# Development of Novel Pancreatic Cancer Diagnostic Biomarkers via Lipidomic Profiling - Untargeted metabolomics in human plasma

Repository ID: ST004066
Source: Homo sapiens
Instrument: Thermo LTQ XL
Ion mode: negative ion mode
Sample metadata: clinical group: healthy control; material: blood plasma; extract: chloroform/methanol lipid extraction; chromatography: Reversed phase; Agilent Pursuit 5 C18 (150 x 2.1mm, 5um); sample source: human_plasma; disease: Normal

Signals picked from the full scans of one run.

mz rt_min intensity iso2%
363.208 4.54 3.5e5 -
329.247 4.55 3.7e5 -
453.205 4.55 9.6e4 -
558.330 4.57 4.1e4 -
636.346 4.58 6.3e4 -
212.978 4.61 6.8e4 -
479.318 4.65 8.9e4 -
507.386 4.65 3.8e4 -
157.011 4.66 3.3e4 -
102.957 4.67 5.5e4 -
238.930 4.68 3.8e4 -
299.258 4.72 2.4e5 -
248.959 4.74 4.8e5 -
316.947 4.74 2.7e5 -
384.934 4.74 1.2e5 -
464.313 4.74 1.2e5 -
297.242 4.74 1.0e5 -
580.336 4.74 7.4e4 -
521.401 4.74 6.1e4 -
493.334 4.75 2.5e5 -
441.393 4.75 2.1e5 -
255.232 4.76 2.0e5 -
339.208 4.76 1.3e5 -
365.207 4.76 9.9e4 -
507.349 4.77 1.5e5 -
447.346 4.77 4.8e4 -
180.973 4.78 4.0e5 -
327.289 4.78 3.4e5 -
473.347 4.82 4.7e5 -
331.263 4.82 1.5e5 -
281.247 4.83 1.2e6 -
365.224 4.83 2.1e5 -
327.253 4.83 1.8e5 -
391.223 4.83 8.8e4 -
421.367 4.83 7.3e4 -
409.367 4.83 5.5e4 -
297.242 4.85 1.0e5 -
112.985 4.86 1.7e6 -
397.367 4.86 2.0e5 -
344.279 4.86 1.7e5 -
334.250 4.88 1.1e5 -
393.276 4.90 1.3e5 -
102.957 4.93 4.2e4 -
238.930 4.93 3.4e4 -
377.292 4.97 2.7e5 32
387.321 4.97 1.6e5 -
404.310 4.98 4.3e4 -
346.175 4.99 1.2e6 -
564.341 4.99 8.1e5 7
299.232 4.99 7.8e4 -
857.513 5.01 2.0e5 -
833.514 5.05 1.2e5 -
883.528 5.08 3.2e4 -
411.382 5.10 4.2e4 -
577.372 5.11 1.9e4 -
384.933 5.13 3.4e4 -
341.268 5.14 1.9e4 -
859.529 5.15 3.2e4 -
162.982 5.15 1.8e4 -
658.477 5.16 1.8e4 -
430.352 5.18 3.9e4 -
157.011 5.20 3.2e4 -
238.930 5.22 2.4e4 -
491.338 5.23 8.1e4 -
102.957 5.23 3.5e4 -
411.382 5.28 5.3e4 -
283.263 5.30 4.0e5 -
329.268 5.30 1.0e5 -
293.174 5.30 6.2e4 -
836.532 5.30 4.7e4 -
393.239 5.31 1.7e5 -
367.239 5.32 4.5e5 -
591.388 5.32 8.7e4 -
370.277 5.33 2.6e5 -
372.302 5.33 1.1e5 -
835.529 5.33 9.9e4 -
139.007 5.33 9.2e4 -
909.545 5.34 4.9e4 -
343.993 5.34 1.4e5 -
465.302 5.34 9.9e4 -
145.723 5.34 5.4e4 -
115.140 5.35 7.2e4 -
115.159 5.35 5.4e4 -
77.079 5.35 4.1e4 -
885.544 5.36 8.5e5 14
115.137 5.40 7.2e4 -
145.719 5.40 6.1e4 -
861.545 5.41 1.8e5 -
212.978 5.43 1.0e5 -
282.969 5.43 5.6e4 -
293.174 5.43 5.4e4 -
218.971 5.44 3.5e4 -
115.143 5.46 4.1e4 -
605.403 5.47 2.3e5 -
115.154 5.49 3.6e4 -
327.263 5.52 1.4e5 -
218.971 5.55 2.5e4 -
888.564 5.59 3.0e4 -
637.429 5.60 6.5e4 -
293.174 5.74 2.3e4 -
172.966 5.74 1.4e4 -
157.011 5.75 3.1e4 -
561.376 5.81 1.3e4 -
863.560 5.83 1.8e4 -
170.944 5.83 1.4e4 -
316.946 5.84 1.3e5 -
129.975 5.84 2.3e4 -
452.921 5.84 1.7e4 -
112.985 5.85 7.0e5 -
102.957 5.85 4.2e4 -
248.959 5.88 2.4e5 -
180.972 5.88 1.9e5 -
384.933 5.88 5.0e4 -
238.931 5.88 2.6e4 -
306.918 5.90 1.8e4 -
729.610 5.93 4.2e4 -
709.643 5.95 1.8e4 -
719.530 6.00 1.9e5 11
787.517 6.00 2.9e4 -
653.580 6.07 3.8e4 -
607.418 6.07 2.5e4 -
745.546 6.14 1.8e5 10
813.533 6.15 2.1e4 -
554.476 6.18 2.7e4 -
384.933 6.23 1.5e4 -
102.957 6.25 1.5e4 -
248.959 6.26 1.4e5 -
316.946 6.26 6.0e4 -
250.144 6.26 9.2e3 -
113.989 6.29 1.2e4 -
906.611 6.30 1.2e4 -
139.007 6.30 1.1e4 -
580.492 6.34 2.4e4 -
118.992 6.34 1.2e4 -
733.547 6.36 7.4e4 -
774.524 6.36 2.9e4 -
172.966 6.43 1.6e4 -
800.540 6.44 3.3e4 -
744.559 6.44 1.9e4 -
154.974 6.49 8.0e4 -
250.144 6.49 1.5e4 -
128.974 6.50 3.6e4 -
102.976 6.50 2.1e4 -
824.539 6.52 9.4e4 -
110.984 6.55 3.9e4 -
850.556 6.59 9.9e3 -
826.555 6.62 2.6e4 -
800.539 6.62 2.1e4 -
815.548 6.66 7.4e3 -
747.562 6.69 2.3e5 10
850.556 6.81 5.7e4 16
102.976 6.85 1.1e5 -
128.975 6.85 8.6e4 -
513.349 6.85 4.3e4 -
539.347 6.85 3.2e4 -
206.988 6.85 1.1e4 -
776.540 6.88 1.7e4 -
773.577 6.88 1.2e4 -
115.160 6.89 6.7e3 -
582.508 6.92 4.7e4 -
826.556 6.97 7.5e4 13
852.572 7.04 7.5e3 -
802.556 7.15 9.2e4 12
746.509 7.21 1.7e4 -
828.571 7.25 4.2e4 -
180.973 7.25 1.2e4 -
139.007 7.25 6.7e3 -
218.971 7.26 1.1e4 -
852.571 7.31 3.0e4 -
772.524 7.39 2.6e4 -
722.509 7.40 2.7e5 10
469.323 7.40 7.8e4 -
496.324 7.42 2.8e4 -
112.985 7.47 3.1e6 1
748.524 7.47 3.0e5 12
139.007 7.47 2.2e4 -
140.994 7.50 1.4e5 -
495.322 7.50 1.0e5 -
698.509 7.50 9.3e4 -
180.972 7.50 9.1e4 -
248.959 7.50 4.5e4 -
581.523 7.50 3.8e4 -
129.975 7.50 2.4e4 -
128.975 7.53 4.6e4 -
157.011 7.53 4.2e4 -
343.993 7.53 2.5e4 -
192.972 7.54 2.5e4 -
775.592 7.63 7.1e4 -
778.556 7.68 2.4e4 -
115.168 7.68 8.8e3 -
878.587 7.69 2.9e4 -
804.573 7.82 9.4e4 14
610.539 7.93 5.9e3 -
854.588 7.95 5.6e4 16
218.971 8.00 7.1e3 -
112.985 8.02 1.3e5 -
115.174 8.02 6.7e3 -
172.966 8.02 6.7e3 -
102.976 8.10 4.7e4 -
830.587 8.16 9.0e4 14
